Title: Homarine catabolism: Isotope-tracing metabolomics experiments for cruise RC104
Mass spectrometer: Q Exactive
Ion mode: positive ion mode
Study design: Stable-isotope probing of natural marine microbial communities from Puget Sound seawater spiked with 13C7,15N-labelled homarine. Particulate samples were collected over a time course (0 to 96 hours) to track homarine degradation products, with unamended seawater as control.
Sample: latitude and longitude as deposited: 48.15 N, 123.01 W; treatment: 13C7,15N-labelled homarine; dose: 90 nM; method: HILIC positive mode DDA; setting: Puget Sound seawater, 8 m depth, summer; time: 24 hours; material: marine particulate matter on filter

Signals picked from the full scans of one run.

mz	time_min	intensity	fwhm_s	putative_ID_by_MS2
84.045	12.39	1.4e6	20
153.077	12.39	1.3e6	20
149.057	12.39	1.2e6	18
154.074	12.39	1.2e6	18
151.070	12.39	5.1e5	18
102.055	12.39	4.9e5	18
152.074	12.39	2.4e5	20
152.067	12.39	2.3e5	20
88.058	12.39	2.3e5	18
89.055	12.39	2.2e5	20
131.047	12.39	2.1e5	20
136.064	12.39	2.1e5	20
153.071	12.39	2.0e5	20
62.061	12.39	1.9e5	147
144.982	12.39	1.6e5	251
171.076	12.39	9.3e4	18
527.158	12.41	3.0e5	22
124.041	12.44	1.0e5	7
246.156	12.48	3.4e5	20	C9H20N5O3+
124.041	12.51	9.5e4	5
522.203	12.53	1.5e5	37
276.167	12.53	1.3e5	14
206.055	12.53	9.9e4	26
184.073	12.55	4.0e6	24	C5H15NO4P+
176.103	12.55	1.9e5	16	Citrulline, C6H13N3O3 [M+H]+
162.076	12.55	1.9e5	18
159.076	12.55	1.0e5	16
336.096	12.57	1.5e5	18
124.042	12.57	1.1e5	6
218.150	12.60	1.3e5	18	C9H20N3O3+
180.044	12.70	3.1e5	203
166.064	12.72	9.1e4	138
360.150	12.74	1.5e5	30
134.045	12.79	3.5e5	23	C4H7NO4 [M+H]+
173.021	12.79	1.8e5	28	C3H10O6P+
684.256	12.82	1.0e5	32
462.218	12.94	1.2e5	18
439.142	12.96	4.0e5	16	C15H28NaO13+
434.187	12.96	1.8e5	16	C15H32NO13+
98.985	13.04	1.8e5	29
